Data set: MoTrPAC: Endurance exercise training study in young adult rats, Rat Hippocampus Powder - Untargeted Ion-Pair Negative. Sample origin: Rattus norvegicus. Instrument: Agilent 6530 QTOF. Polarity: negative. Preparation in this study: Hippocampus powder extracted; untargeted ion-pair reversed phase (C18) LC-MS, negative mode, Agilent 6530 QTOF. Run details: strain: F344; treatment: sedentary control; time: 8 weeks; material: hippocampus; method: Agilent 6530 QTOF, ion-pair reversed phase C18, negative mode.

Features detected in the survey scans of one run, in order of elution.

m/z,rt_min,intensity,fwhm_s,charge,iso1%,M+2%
1099.022,14.29,1.6e3,9,-,-,-
1073.007,14.29,1.6e3,7,-,-,-
1187.015,14.29,1.6e3,8,-,-,-
1169.023,14.29,1.5e3,22,-,-,-
1195.028,14.29,1.5e3,29,-,-,-
1080.020,14.29,1.5e3,8,-,-,-
1044.038,14.29,1.5e3,21,-,-,-
1090.022,14.29,1.4e3,26,-,-,-
1162.037,14.29,1.4e3,8,-,-,-
1013.013,14.29,1.4e3,17,-,-,-
1046.020,14.29,1.2e3,8,-,-,-
1034.037,14.29,1.2e3,9,-,-,-
115.920,14.29,1.2e3,14,-,-,-
994.015,14.29,1.1e3,6,-,-,-
917.000,14.29,1.1e3,6,-,-,-
999.015,14.29,1.0e3,23,-,-,-
943.021,14.29,9.8e2,17,-,-,-
955.021,14.29,9.5e2,12,-,-,-
808.596,14.31,2.5e3,14,1,58,-
1040.044,14.31,2.3e3,20,-,-,-
468.286,14.31,2.2e3,26,1,42,-
1195.062,14.31,2.0e3,22,-,-,-
1147.037,14.31,2.0e3,16,-,-,-
1165.056,14.31,2.0e3,36,-,-,-
1085.037,14.31,1.9e3,18,1,76,-
544.282,14.31,1.8e3,28,1,49,-
1124.053,14.31,1.8e3,19,1,88,-
1178.052,14.31,1.8e3,16,1,103,101
1151.056,14.31,1.7e3,27,1,111,-
1132.055,14.31,1.7e3,10,-,-,-
1113.045,14.31,1.7e3,13,-,-,-
1127.045,14.31,1.6e3,9,1,113,98
1073.034,14.31,1.6e3,14,-,-,-
1162.057,14.31,1.5e3,12,-,-,-
1101.045,14.31,1.5e3,8,-,-,-
1070.049,14.31,1.4e3,16,-,-,-
1022.041,14.31,1.4e3,8,-,-,-
1052.057,14.31,1.4e3,17,-,-,-
1188.070,14.31,1.4e3,21,-,-,-
1126.032,14.31,1.3e3,8,-,-,-
985.010,14.31,1.3e3,9,-,-,-
1050.064,14.31,1.3e3,9,-,-,-
494.331,14.31,1.3e3,17,-,-,-
1018.046,14.31,1.3e3,25,-,-,-
1026.056,14.31,1.3e3,23,-,-,-
1030.032,14.31,1.2e3,14,-,-,-
972.053,14.31,1.1e3,10,-,-,-
389.300,14.32,2.6e3,9,-,-,-
1172.035,14.32,2.1e3,10,-,-,-
1071.020,14.32,1.6e3,9,-,-,-
1028.019,14.32,1.6e3,9,-,-,-
1016.021,14.32,1.4e3,8,-,-,-
1150.055,14.32,1.4e3,15,-,-,-
1012.026,14.32,1.4e3,9,-,-,-
1021.018,14.32,1.2e3,9,-,-,-
1032.019,14.32,1.1e3,16,-,-,-
112.985,14.32,1.0e3,6,-,-,-
389.309,14.34,2.8e3,19,-,-,-
1146.063,14.34,1.9e3,10,-,-,-
1164.068,14.34,1.6e3,22,-,-,-
1051.035,14.34,1.5e3,29,-,-,-
1014.045,14.34,1.2e3,8,-,-,-
957.036,14.34,1.1e3,16,-,-,-
975.042,14.34,9.7e2,12,-,-,-
688.485,14.37,3.8e3,6,-,-,-
1181.328,14.37,2.5e3,6,-,-,-
809.220,14.37,2.4e3,6,-,-,-
573.313,14.37,2.1e3,26,-,-,-
1132.557,14.37,1.7e3,4,-,-,-
1121.040,14.37,1.6e3,8,-,-,-
697.445,14.37,1.6e3,4,-,-,-
1182.059,14.37,1.3e3,10,-,-,-
512.158,14.37,1.2e3,4,-,-,-
542.314,14.37,1.1e3,8,-,-,-
765.519,14.39,4.3e3,6,-,-,-
640.261,14.39,4.0e3,6,1,32,-
599.107,14.39,2.2e3,6,-,-,-
750.520,14.39,2.2e3,6,-,-,-
593.161,14.39,2.1e3,6,-,-,-
1097.356,14.39,1.9e3,6,-,-,-
79.958,14.39,1.7e3,4,-,-,-
527.336,14.39,1.5e3,8,-,-,-
1158.053,14.39,1.4e3,4,-,-,-
1033.035,14.39,1.3e3,19,-,-,-
1106.057,14.39,1.3e3,25,-,-,-
1028.046,14.39,1.3e3,26,-,-,-
959.019,14.39,1.2e3,13,-,-,-
1036.046,14.39,1.1e3,6,-,-,-
750.408,14.41,2.0e3,5,-,-,-
982.023,14.41,1.6e3,6,-,-,-
968.026,14.41,1.4e3,7,-,-,-
1075.013,14.41,1.3e3,13,-,-,-
1059.031,14.41,1.1e3,5,-,-,-
1159.014,14.42,1.7e3,19,-,-,-
1111.008,14.42,1.6e3,8,-,-,-
1009.014,14.42,1.2e3,15,-,-,-
1166.023,14.44,2.0e3,16,-,-,-
379.154,14.44,1.9e3,7,-,-,-
412.310,14.44,1.9e3,4,-,-,-
1174.028,14.44,1.6e3,19,1,92,-
